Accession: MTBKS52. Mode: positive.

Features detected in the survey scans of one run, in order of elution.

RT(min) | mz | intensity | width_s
15.82 | 583.593 | 3.9e1 | 2
15.82 | 673.647 | 2.8e1 | 13
15.82 | 529.258 | 2.4e1 | 8
15.82 | 718.702 | 2.2e1 | 5
15.82 | 738.699 | 1.5e1 | 4
15.82 | 421.334 | 1.2e1 | 4
15.82 | 449.149 | 1.0e1 | 3
15.83 | 666.683 | 4.9e1 | 6
15.83 | 549.515 | 4.7e1 | 8
15.83 | 684.662 | 3.2e1 | 6
15.83 | 521.487 | 2.7e1 | 4
15.84 | 579.562 | 6.7e1 | 11
15.84 | 614.570 | 5.8e1 | 13
15.84 | 586.532 | 4.6e1 | 4
15.84 | 692.702 | 3.6e1 | 4
15.84 | 675.665 | 3.5e1 | 10
15.84 | 698.664 | 2.9e1 | 15
15.84 | 713.666 | 1.5e1 | 4
15.84 | 245.881 | 1.0e1 | 4
15.85 | 642.592 | 4.6e1 | 11
15.85 | 611.609 | 3.9e1 | 4
15.85 | 651.644 | 3.5e1 | 2
15.85 | 103.956 | 2.7e1 | 18
15.85 | 639.670 | 2.5e1 | 4
15.85 | 129.990 | 1.6e1 | 8
15.85 | 740.695 | 1.6e1 | 4
15.85 | 442.324 | 1.4e1 | 4
15.86 | 605.573 | 5.5e1 | 7
15.86 | 619.602 | 4.9e1 | 28
15.86 | 528.544 | 4.3e1 | 5
15.86 | 520.487 | 6.3e1 | 15
15.86 | 649.654 | 4.6e1 | 7
15.86 | 506.479 | 4.5e1 | 4
15.86 | 537.522 | 4.5e1 | 17
15.86 | 145.957 | 3.8e1 | 11
15.86 | 516.444 | 2.3e1 | 4
15.87 | 532.480 | 4.9e1 | 10
15.87 | 511.504 | 4.3e1 | 10
15.87 | 223.988 | 3.8e1 | 11
15.87 | 597.621 | 3.8e1 | 6
15.87 | 665.675 | 3.5e1 | 6
15.87 | 514.537 | 3.0e1 | 4
15.87 | 718.718 | 2.7e1 | 7
15.87 | 685.647 | 2.4e1 | 5
15.87 | 715.678 | 1.6e1 | 6
15.87 | 502.436 | 1.3e1 | 4
15.88 | 672.638 | 5.9e1 | 9
15.88 | 658.625 | 5.7e1 | 18
15.88 | 570.590 | 4.5e1 | 14
15.88 | 656.619 | 4.4e1 | 6
15.88 | 507.272 | 4.3e1 | 4
15.88 | 704.695 | 4.1e1 | 13
15.88 | 705.712 | 2.3e1 | 5
15.88 | 585.493 | 1.4e1 | 4
15.89 | 572.515 | 4.2e1 | 5
15.89 | 265.966 | 2.2e1 | 13
15.89 | 493.445 | 1.8e1 | 4
15.90 | 638.645 | 6.9e1 | 18
15.90 | 509.488 | 3.9e1 | 10
15.90 | 629.589 | 3.6e1 | 10
15.90 | 682.633 | 3.2e1 | 4
15.90 | 442.860 | 1.0e1 | 6
15.91 | 600.553 | 5.5e1 | 7
15.91 | 525.511 | 4.6e1 | 2
15.91 | 556.576 | 4.0e1 | 3
15.91 | 543.577 | 1.9e1 | 4
15.91 | 498.499 | 6.2e1 | 9
15.91 | 551.529 | 5.9e1 | 3
15.91 | 680.690 | 4.3e1 | 4
15.91 | 541.545 | 3.8e1 | 6
15.91 | 112.518 | 3.6e1 | 11
15.91 | 518.469 | 3.5e1 | 14
15.91 | 533.480 | 2.9e1 | 4
15.91 | 707.712 | 2.2e1 | 6
15.92 | 617.584 | 4.4e1 | 10
15.92 | 507.263 | 4.2e1 | 5
15.92 | 535.498 | 3.4e1 | 8
15.92 | 521.483 | 3.0e1 | 6
15.93 | 660.651 | 6.4e1 | 5
15.93 | 652.665 | 6.3e1 | 12
15.93 | 664.660 | 6.2e1 | 2
15.93 | 577.553 | 6.1e1 | 19
15.93 | 397.290 | 4.2e1 | 3
15.93 | 407.334 | 3.8e1 | 5
15.93 | 146.984 | 3.5e1 | 6
15.93 | 611.635 | 3.5e1 | 4
15.93 | 708.714 | 2.7e1 | 4
15.93 | 478.434 | 2.1e1 | 6
15.94 | 508.480 | 6.0e1 | 3
15.94 | 623.626 | 5.6e1 | 7
15.94 | 523.509 | 4.3e1 | 17
15.94 | 186.979 | 3.6e1 | 7
15.94 | 679.689 | 2.8e1 | 4
15.94 | 599.532 | 2.4e1 | 5
15.94 | 752.708 | 1.1e1 | 5
15.95 | 595.594 | 5.8e1 | 6
15.95 | 605.592 | 5.2e1 | 8
15.95 | 558.502 | 4.6e1 | 13
15.95 | 583.602 | 4.1e1 | 5
15.95 | 141.958 | 3.5e1 | 8
